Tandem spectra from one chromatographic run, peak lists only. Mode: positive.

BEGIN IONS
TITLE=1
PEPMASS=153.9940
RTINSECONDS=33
78.9971 498
79.0209 321
90.9466 413
97.0074 999
104.9931 208
108.9879 150
111.0140 121
115.0178 142
123.0078 279
140.9805 300
END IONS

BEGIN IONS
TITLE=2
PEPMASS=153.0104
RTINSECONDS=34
78.9958 237
97.0075 999
101.0138 212
104.9979 109
108.9895 77
110.0213 204
118.0167 169
123.0097 258
140.9798 188
141.0152 100
END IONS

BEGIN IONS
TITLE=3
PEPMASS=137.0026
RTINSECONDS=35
77.9866 92
86.0024 220
86.9923 710
87.9258 74
87.9944 70
95.0094 932
95.9974 999
97.0007 131
104.0144 322
105.0153 73
END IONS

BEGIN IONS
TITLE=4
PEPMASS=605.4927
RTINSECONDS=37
137.9258 157
152.9480 488
155.9338 214
170.9578 999
188.9700 216
247.9368 128
536.4932 130
545.4889 904
545.9825 146
575.4947 139
END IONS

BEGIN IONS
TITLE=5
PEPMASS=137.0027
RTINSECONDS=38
77.9859 117
86.0030 166
86.9919 756
87.9961 55
95.0088 999
95.9991 529
97.0055 68
99.0045 84
104.0157 250
116.0066 53
END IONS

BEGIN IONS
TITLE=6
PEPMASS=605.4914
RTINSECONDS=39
137.9230 244
152.9475 483
155.9345 127
170.9583 999
188.9680 251
536.4807 101
545.4886 798
545.9896 215
566.4847 131
575.4933 167
END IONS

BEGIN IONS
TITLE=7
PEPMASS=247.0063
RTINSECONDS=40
125.0003 268
140.9962 172
143.0125 525
143.9834 408
159.0079 999
168.9181 182
168.9918 354
171.9069 248
186.9294 379
187.0025 812
END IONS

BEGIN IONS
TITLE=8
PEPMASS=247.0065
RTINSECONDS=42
125.0023 284
140.9972 236
143.0123 402
143.9841 247
159.0069 999
168.9178 279
168.9926 265
171.9039 327
186.9287 434
187.0027 620
END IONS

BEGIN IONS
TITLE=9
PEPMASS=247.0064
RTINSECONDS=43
125.0016 297
140.9969 317
143.0128 672
143.9843 321
153.8953 165
159.0090 999
168.9919 530
171.9052 530
186.9295 698
187.0020 678
END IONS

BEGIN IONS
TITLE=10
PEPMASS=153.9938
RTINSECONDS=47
72.9358 214
78.9960 381
79.0205 243
97.0064 999
104.9599 116
108.9885 244
110.0215 159
122.9682 193
141.0269 170
142.0210 210
END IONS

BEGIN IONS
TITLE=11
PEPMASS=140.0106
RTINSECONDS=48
78.9610 208
78.9935 175
79.9669 73
81.0148 76
97.0079 999
99.0035 381
104.9947 66
108.9924 67
110.0092 192
124.9660 249
END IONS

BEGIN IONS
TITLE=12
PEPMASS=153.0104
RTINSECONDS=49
78.9951 319
88.9930 455
97.0080 999
104.9959 400
109.0120 368
110.0201 455
118.0173 336
138.9990 261
140.9809 287
141.9895 298
END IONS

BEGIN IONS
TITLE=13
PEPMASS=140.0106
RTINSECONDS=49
78.9613 223
88.9934 278
97.0072 999
98.9850 227
99.0045 813
102.9981 486
104.9598 498
108.9977 448
110.0080 439
124.9701 628
END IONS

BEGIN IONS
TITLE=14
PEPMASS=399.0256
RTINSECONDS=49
134.9579 127
135.9313 104
138.9530 165
150.9527 979
152.9697 110
168.9611 999
171.9469 91
217.0175 181
223.0115 97
249.0272 255
END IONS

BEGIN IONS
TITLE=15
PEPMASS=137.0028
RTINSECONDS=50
76.9975 180
77.9897 139
78.9778 69
86.0016 383
86.9926 866
95.0096 836
95.9984 999
104.0134 518
116.0042 106
125.0124 74
END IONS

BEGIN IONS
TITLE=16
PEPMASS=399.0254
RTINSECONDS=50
120.9416 147
138.9502 182
150.9520 999
152.9642 120
168.9617 769
170.9546 107
217.0180 118
231.0229 87
249.0269 475
277.0196 86
END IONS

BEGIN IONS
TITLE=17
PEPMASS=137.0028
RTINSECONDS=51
77.9858 401
86.0036 539
86.9913 999
88.0024 154
95.0090 881
95.9978 790
103.9985 110
104.0138 687
116.0059 234
125.0130 158
END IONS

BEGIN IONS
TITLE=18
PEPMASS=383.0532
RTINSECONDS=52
134.9808 341
152.9907 390
170.9987 260
173.0470 225
183.0314 154
201.0446 496
219.0534 712
261.0487 999
279.0550 445
280.0646 188
END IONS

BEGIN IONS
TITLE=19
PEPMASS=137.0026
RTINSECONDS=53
76.9988 94
77.9870 192
86.0024 234
86.9917 598
88.0004 109
95.0090 999
96.0000 358
97.0045 230
104.0153 566
125.0107 70
END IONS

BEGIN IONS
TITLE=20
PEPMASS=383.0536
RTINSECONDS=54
134.9801 565
152.9904 381
163.0337 208
171.0006 242
173.0490 353
201.0461 576
219.0546 999
261.0516 482
279.0539 610
305.0468 197
END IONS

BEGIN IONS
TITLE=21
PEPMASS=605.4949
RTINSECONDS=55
152.9476 508
155.9357 338
170.9582 999
188.9692 340
321.9244 119
536.4806 102
545.4870 769
545.9911 270
565.9650 94
575.4905 166
END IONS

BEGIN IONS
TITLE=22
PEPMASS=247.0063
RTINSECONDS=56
125.0034 185
140.9966 190
143.0136 602
143.9856 222
159.0077 999
168.9190 160
168.9908 268
171.9041 348
186.9292 444
187.0028 645
END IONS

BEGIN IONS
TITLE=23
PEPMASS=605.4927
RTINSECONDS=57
152.9460 464
155.9350 258
170.9577 955
172.9545 126
188.9686 270
247.9363 140
545.4875 999
545.9913 131
565.9668 185
575.4832 176
END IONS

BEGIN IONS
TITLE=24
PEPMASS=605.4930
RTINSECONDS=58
137.9238 145
152.9469 417
155.9334 198
170.9583 999
188.9672 130
536.4866 138
545.4875 751
545.9921 216
565.9648 174
566.4792 127
END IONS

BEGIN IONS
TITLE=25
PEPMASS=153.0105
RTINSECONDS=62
78.9963 767
79.0192 299
88.9936 205
97.0073 999
110.0189 318
122.9674 191
123.0088 364
132.0117 227
140.9825 361
141.0206 230
END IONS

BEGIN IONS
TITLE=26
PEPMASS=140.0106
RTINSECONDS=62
78.9956 490
97.0084 999
99.0077 436
106.0010 137
108.9730 298
109.9734 279
117.0120 217
124.9869 108
125.9714 209
134.9613 108
END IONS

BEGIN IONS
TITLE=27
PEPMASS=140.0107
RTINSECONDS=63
78.9972 269
79.0201 189
80.9961 200
97.0068 716
98.0065 121
99.0026 999
104.9930 119
119.0133 228
124.9666 329
131.9960 234
END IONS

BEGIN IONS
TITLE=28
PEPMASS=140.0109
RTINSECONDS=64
78.9950 498
97.0083 999
99.0020 639
104.9768 149
107.9954 143
114.9668 152
117.0039 128
120.9805 149
124.9640 324
125.9742 187
END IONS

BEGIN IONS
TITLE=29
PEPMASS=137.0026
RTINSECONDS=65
76.9993 95
77.9865 214
86.0046 109
86.9924 735
87.9984 93
95.0089 999
95.9986 451
104.0150 489
116.0065 189
125.0103 146
END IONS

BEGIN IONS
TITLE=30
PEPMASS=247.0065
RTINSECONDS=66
125.0003 251
140.9981 319
143.0125 340
143.9845 370
153.8936 248
159.0077 999
168.9931 463
171.9052 348
186.9295 631
187.0032 831
END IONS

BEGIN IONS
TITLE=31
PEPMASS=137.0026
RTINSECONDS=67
77.9863 139
86.9912 502
87.9943 48
95.0084 999
95.9998 460
96.9970 70
104.0141 436
107.9921 45
116.0074 89
125.0099 73
END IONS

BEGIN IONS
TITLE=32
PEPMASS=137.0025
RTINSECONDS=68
76.9977 133
77.9867 287
86.0027 269
86.9920 734
87.0209 141
87.9290 147
95.0086 999
95.9991 732
104.0134 691
116.0059 138
END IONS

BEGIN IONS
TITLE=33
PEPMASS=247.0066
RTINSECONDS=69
90.9031 141
143.0128 393
143.9845 366
153.8931 121
159.0079 999
168.9184 129
168.9933 238
171.9053 286
186.9282 306
187.0011 526
END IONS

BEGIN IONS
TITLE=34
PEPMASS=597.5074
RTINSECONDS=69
136.9766 219
170.9566 120
442.4864 132
453.9468 126
498.4974 166
507.4938 265
519.4868 307
528.4947 999
529.4929 205
537.5038 119
END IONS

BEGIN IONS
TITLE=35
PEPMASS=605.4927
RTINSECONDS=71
137.9263 183
152.9494 621
155.9321 147
170.9584 999
188.9685 216
536.4844 209
545.4888 924
545.9860 224
566.4927 202
575.4903 161
END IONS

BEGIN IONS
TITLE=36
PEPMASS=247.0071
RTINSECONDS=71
125.0019 351
140.9962 273
143.0130 549
143.9831 406
153.8960 219
159.0079 999
168.9925 507
171.9066 375
186.9285 429
187.0031 832
END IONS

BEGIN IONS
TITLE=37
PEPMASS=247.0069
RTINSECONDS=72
140.9982 193
143.0119 863
143.9826 310
153.8946 245
159.0074 999
168.9177 213
168.9919 400
171.9063 251
186.9281 494
187.0020 706
END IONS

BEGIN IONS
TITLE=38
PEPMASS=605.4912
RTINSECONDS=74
137.9230 105
152.9469 390
155.9324 132
170.9575 999
188.9690 216
536.4811 116
545.4865 609
545.9951 155
565.9657 124
575.4861 132
END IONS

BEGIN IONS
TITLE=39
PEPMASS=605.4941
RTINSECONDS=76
152.9464 501
155.9339 375
168.9622 157
170.9597 999
489.4789 122
545.4857 900
545.9882 340
565.9714 147
566.4928 139
575.4861 197
END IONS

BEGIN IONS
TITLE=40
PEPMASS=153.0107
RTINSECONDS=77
78.9954 677
79.0204 174
88.9947 147
97.0086 999
101.0142 280
104.9938 202
110.0199 154
118.0172 225
123.0081 311
141.0174 395
END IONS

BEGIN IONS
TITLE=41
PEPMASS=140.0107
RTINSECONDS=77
78.9972 134
90.9869 98
93.9795 89
95.0086 84
97.0086 999
99.0029 526
110.0085 216
110.9806 82
124.9649 199
127.0050 114
END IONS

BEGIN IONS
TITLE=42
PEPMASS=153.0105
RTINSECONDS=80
88.9956 103
97.0078 999
101.0147 182
104.9961 236
108.9909 187
110.0198 231
118.0162 174
139.0053 121
140.9804 378
141.0162 487
END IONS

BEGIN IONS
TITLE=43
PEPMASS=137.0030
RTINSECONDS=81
77.9860 353
86.0023 381
86.9925 999
87.9987 125
95.0097 833
95.9987 619
97.0060 167
104.0124 505
116.0085 194
125.0108 154
END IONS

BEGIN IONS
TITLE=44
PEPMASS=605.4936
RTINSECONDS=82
137.9241 126
152.9479 611
155.9359 250
170.9596 999
173.9449 112
247.9333 163
545.4857 585
545.9847 127
566.4833 176
575.4878 133
END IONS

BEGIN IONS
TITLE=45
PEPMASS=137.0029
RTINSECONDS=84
77.9884 283
78.9913 75
86.0031 348
86.9917 577
87.9280 69
95.0097 999
95.9995 735
99.0043 96
104.0148 488
116.0072 141
END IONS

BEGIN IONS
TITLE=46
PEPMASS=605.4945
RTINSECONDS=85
137.9224 97
150.9508 93
152.9470 432
155.9356 128
170.9592 999
188.9697 95
326.1554 88
545.4899 672
545.9891 175
566.4812 165
END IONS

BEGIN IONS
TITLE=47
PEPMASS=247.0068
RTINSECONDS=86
140.9956 221
143.0129 351
143.9831 241
159.0068 999
168.9174 171
168.9906 403
171.9053 175
186.9287 354
187.0022 803
189.9136 190
END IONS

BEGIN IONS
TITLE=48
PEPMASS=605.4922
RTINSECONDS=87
152.9475 528
155.9354 280
170.9587 999
188.9688 201
321.9286 130
326.1566 222
545.4891 768
545.9879 250
546.4886 150
575.4958 131
END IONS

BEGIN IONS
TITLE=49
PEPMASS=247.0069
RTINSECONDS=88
125.0015 249
140.9959 124
143.0128 344
143.9845 536
153.8938 216
159.0076 999
168.9921 325
171.9038 456
186.9275 495
187.0022 813
END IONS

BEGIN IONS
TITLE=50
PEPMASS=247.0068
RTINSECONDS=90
99.0014 78
125.0019 240
140.9950 272
143.0127 326
143.9846 384
159.0073 999
168.9904 255
171.9057 210
186.9288 228
187.0028 671
END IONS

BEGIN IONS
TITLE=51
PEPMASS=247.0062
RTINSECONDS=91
125.0008 206
140.9950 173
143.0103 428
143.9843 236
153.8971 82
159.0080 904
168.9922 283
171.9055 136
186.9281 204
187.0025 999
END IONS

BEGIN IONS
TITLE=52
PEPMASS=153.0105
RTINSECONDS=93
78.9967 240
79.0155 113
97.0071 999
101.0138 181
109.0121 160
110.0188 154
118.0160 111
123.0076 349
140.9808 201
141.0148 274
END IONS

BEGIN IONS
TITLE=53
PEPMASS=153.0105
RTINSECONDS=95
78.9927 312
79.0193 205
97.0077 999
101.0135 291
104.9923 350
110.0201 166
118.0156 151
123.0055 247
140.9804 497
141.0183 279
END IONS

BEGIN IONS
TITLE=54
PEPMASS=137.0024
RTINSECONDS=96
76.9959 68
77.9852 101
81.0560 80
86.0024 320
86.9922 772
95.0087 999
96.0003 632
97.0073 59
104.0177 248
116.0068 165
END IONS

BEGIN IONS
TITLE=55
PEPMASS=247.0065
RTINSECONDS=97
125.0024 225
140.9957 185
143.0132 518
143.9834 281
159.0077 999
168.9185 138
168.9914 417
171.9075 102
186.9281 301
187.0034 711
END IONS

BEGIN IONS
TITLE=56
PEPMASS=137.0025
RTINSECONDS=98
77.9860 245
86.0019 268
86.9931 770
87.9319 72
88.0000 110
95.0094 999
95.9986 584
97.0060 114
104.0151 610
116.0070 265
END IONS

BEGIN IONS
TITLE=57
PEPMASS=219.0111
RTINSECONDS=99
78.9938 56
97.0068 56
99.0014 91
120.9857 65
140.9975 165
143.9259 48
143.9866 217
157.0128 54
159.0069 999
219.0085 92
END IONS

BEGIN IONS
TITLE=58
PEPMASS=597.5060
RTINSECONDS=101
136.9741 147
154.9854 140
507.4969 197
519.4905 185
519.9895 119
528.4960 999
529.0054 150
529.5019 118
537.4922 236
565.9598 120
END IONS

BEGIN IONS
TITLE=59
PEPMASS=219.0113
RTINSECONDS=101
80.9867 62
99.0048 137
141.0010 188
143.9304 125
143.9834 490
144.9723 77
145.9804 61
158.9579 124
159.0071 999
219.0085 139
END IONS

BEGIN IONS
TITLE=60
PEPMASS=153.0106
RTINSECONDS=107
78.9962 549
97.0077 999
101.0123 203
109.0131 150
110.0203 394
118.0155 158
122.9686 206
123.0089 453
132.0142 160
141.0174 225
END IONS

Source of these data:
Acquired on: Maxis II HD Bruker q-TOF
Run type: standard
Title: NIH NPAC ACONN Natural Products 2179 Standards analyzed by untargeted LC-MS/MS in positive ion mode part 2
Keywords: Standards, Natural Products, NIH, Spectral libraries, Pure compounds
